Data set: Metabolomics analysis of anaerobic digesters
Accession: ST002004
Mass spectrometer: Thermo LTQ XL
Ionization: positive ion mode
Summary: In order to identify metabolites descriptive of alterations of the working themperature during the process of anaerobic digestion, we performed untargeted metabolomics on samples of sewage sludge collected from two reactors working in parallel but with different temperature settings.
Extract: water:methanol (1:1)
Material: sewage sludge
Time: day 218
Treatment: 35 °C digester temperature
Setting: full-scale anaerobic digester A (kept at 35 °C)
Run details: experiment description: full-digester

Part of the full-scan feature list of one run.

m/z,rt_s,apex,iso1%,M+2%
89.079,294,1.6e4,-,-
165.113,295,1.4e4,-,-
69.044,298,2.5e5,-,-
268.098,298,1.4e4,-,-
113.071,299,1.4e4,-,-
267.172,299,8.7e3,-,-
111.066,300,2.3e4,-,-
114.091,302,1.6e4,-,-
286.120,302,1.1e4,-,-
251.070,302,9.2e3,-,-
64.015,303,3.7e5,-,-
161.092,304,3.8e4,-,-
124.087,304,8.2e3,-,-
69.044,306,2.5e5,-,-
288.117,307,9.8e3,-,-
73.039,307,8.8e3,-,-
291.069,307,8.5e3,-,-
59.060,308,1.7e5,-,-
225.054,308,3.9e4,-,-
105.042,308,9.7e3,-,-
164.056,308,9.0e3,-,-
193.143,308,8.8e3,-,-
60.044,309,3.0e5,-,-
164.110,310,2.8e5,-,-
88.074,310,8.4e3,-,-
69.044,312,2.5e5,-,-
59.060,312,1.7e5,-,-
554.194,312,1.4e4,-,-
270.091,313,2.9e4,-,-
175.107,313,2.9e4,-,-
126.066,314,9.7e4,-,-
268.097,315,1.5e4,-,-
286.105,315,1.4e4,-,-
99.055,315,1.1e4,-,-
59.060,316,1.9e5,-,-
307.043,316,4.3e4,14,-
70.048,316,8.5e3,-,-
143.081,318,1.7e4,-,-
69.044,319,2.6e5,-,-
111.066,320,1.9e4,-,-
164.110,320,3.4e5,-,-
59.060,320,1.9e5,-,-
242.113,320,6.3e4,-,-
284.099,320,1.4e4,-,-
288.117,321,1.2e4,-,-
279.159,321,9.8e3,-,-
69.044,323,2.9e5,-,-
164.110,324,3.6e5,4,-
59.060,324,2.2e5,-,-
325.073,324,8.4e3,-,-
123.092,325,1.1e4,-,-
540.446,327,8.5e3,-,-
59.060,329,2.4e5,-,-
268.097,329,2.2e4,-,-
89.079,329,1.5e4,-,-
391.283,329,1.2e4,-,-
269.101,329,8.8e3,-,-
286.106,330,1.8e4,-,-
251.069,330,1.5e4,-,-
79.990,330,1.1e4,-,-
166.072,331,9.9e3,-,-
113.045,331,8.4e3,-,-
99.055,332,1.1e4,-,-
69.044,333,3.1e5,-,-
269.080,333,8.1e4,-,-
83.060,333,3.0e4,-,-
286.120,333,2.0e4,-,-
168.068,334,1.4e4,-,-
60.044,335,3.4e5,-,-
289.113,335,1.4e4,-,-
124.087,335,1.3e4,-,-
96.921,335,9.5e3,-,-
112.895,335,9.2e3,-,-
380.191,335,8.7e3,-,-
328.320,335,8.5e3,-,-
117.102,335,8.1e3,-,-
286.107,336,2.3e4,-,-
266.088,336,1.2e4,-,-
228.195,336,8.4e3,-,-
288.117,338,1.3e4,-,-
325.072,339,1.1e4,-,-
172.133,340,8.4e3,-,-
326.068,340,8.4e3,-,-
145.097,341,1.4e4,-,-
205.118,342,2.0e4,-,-
129.102,342,1.0e4,-,-
69.044,343,3.0e5,-,-
177.032,343,6.8e4,-,-
251.077,343,2.7e4,-,-
414.321,344,2.3e4,-,-
129.065,344,1.9e4,-,-
59.060,344,2.9e5,-,-
286.127,344,9.8e3,-,-
263.009,345,9.8e3,-,-
124.087,346,1.1e4,-,-
69.044,347,3.3e5,-,-
388.254,347,5.7e4,18,-
368.028,347,3.7e4,-,-
286.098,347,1.0e4,-,-
60.044,348,3.3e5,-,-
184.928,349,1.0e4,-,-
406.202,349,1.0e4,-,-
330.336,349,9.7e3,-,-
165.113,350,2.4e4,-,-
482.407,350,1.3e4,-,-
144.982,351,1.1e5,-,-
83.060,351,3.4e4,-,-
105.042,351,2.1e4,-,-
127.086,351,1.2e4,-,-
409.183,351,1.0e4,-,-
113.046,351,9.8e3,-,-
140.081,351,8.1e3,-,-
112.050,352,2.4e5,-,-
570.457,353,9.6e3,-,-
60.044,354,3.2e5,-,-
81.988,354,5.3e4,-,-
59.060,355,3.7e5,-,-
286.106,355,2.1e4,-,-
242.080,355,1.3e4,-,-
287.117,355,2.0e5,-,-
114.091,355,1.3e4,-,-
166.097,355,8.2e3,-,-
163.017,356,1.7e4,-,-
81.044,356,8.4e3,-,-
60.044,357,3.2e5,-,-
286.126,357,1.4e4,-,-
269.107,357,1.1e4,-,-
131.081,357,8.1e3,-,-
139.086,357,8.1e3,-,-
59.060,358,3.7e5,-,-
147.076,358,1.3e4,-,-
286.128,358,1.1e4,-,-
112.895,359,1.3e4,-,-
206.024,359,9.5e3,-,-
200.902,359,9.3e3,-,-
130.159,360,1.1e5,-,-
124.087,360,1.2e4,-,-
289.113,360,1.1e4,-,-
105.042,361,2.1e4,-,-
406.203,361,1.2e4,-,-
286.120,362,3.3e4,-,-
286.107,362,2.7e4,-,-
123.092,362,1.8e4,-,-
284.222,362,1.0e4,-,-
164.106,362,8.8e3,-,-
144.982,363,1.2e5,6,-
386.238,364,1.9e4,-,-
96.921,364,1.6e4,-,-
103.955,364,9.7e3,-,-
268.097,365,3.1e4,-,-
364.091,365,1.7e4,-,-
326.068,365,1.5e4,-,-
113.047,365,1.0e4,-,-
269.101,365,1.0e4,-,-
146.980,365,4.7e4,-,-
370.331,365,1.3e4,-,-
99.055,365,1.1e4,-,-
394.352,365,9.5e3,-,-
69.044,366,2.9e5,-,-
288.110,366,1.1e5,9,-
288.117,366,2.2e4,-,-
571.219,366,1.5e4,-,-
389.062,366,1.1e4,-,-
286.103,366,1.0e4,-,-
198.922,367,1.5e4,-,-
378.321,367,1.1e4,-,-
81.520,367,9.8e3,-,-
100.112,367,9.6e3,-,-
182.948,368,3.4e4,-,-
166.974,368,2.2e4,-,-
181.028,368,2.1e4,-,-
96.921,368,2.0e4,-,-
515.243,369,3.3e4,34,-
326.065,369,1.2e4,-,-
204.086,369,9.6e3,-,-
144.982,370,1.3e5,-,-
118.086,370,2.9e4,-,-
609.175,370,1.3e4,-,-
514.207,370,1.0e4,-,-
172.152,370,8.1e3,-,-
286.121,371,2.7e4,-,-
554.212,371,8.9e3,-,-
309.098,371,8.8e3,-,-
69.044,372,2.4e5,-,-
113.071,372,2.8e4,-,-
286.107,372,2.6e4,-,-
166.072,373,2.0e4,-,-
404.249,373,1.6e4,-,-
513.203,374,4.0e4,-,-
553.209,374,3.6e4,-,-
111.066,374,1.8e4,-,-
307.036,374,1.0e4,-,-
423.994,374,9.2e3,-,-
268.099,374,1.5e4,-,-
60.044,375,2.3e5,-,-
286.122,375,1.8e4,-,-
325.073,376,1.8e4,-,-
222.097,376,1.1e4,-,-
344.316,376,9.5e3,-,-
104.992,377,5.2e4,-,-
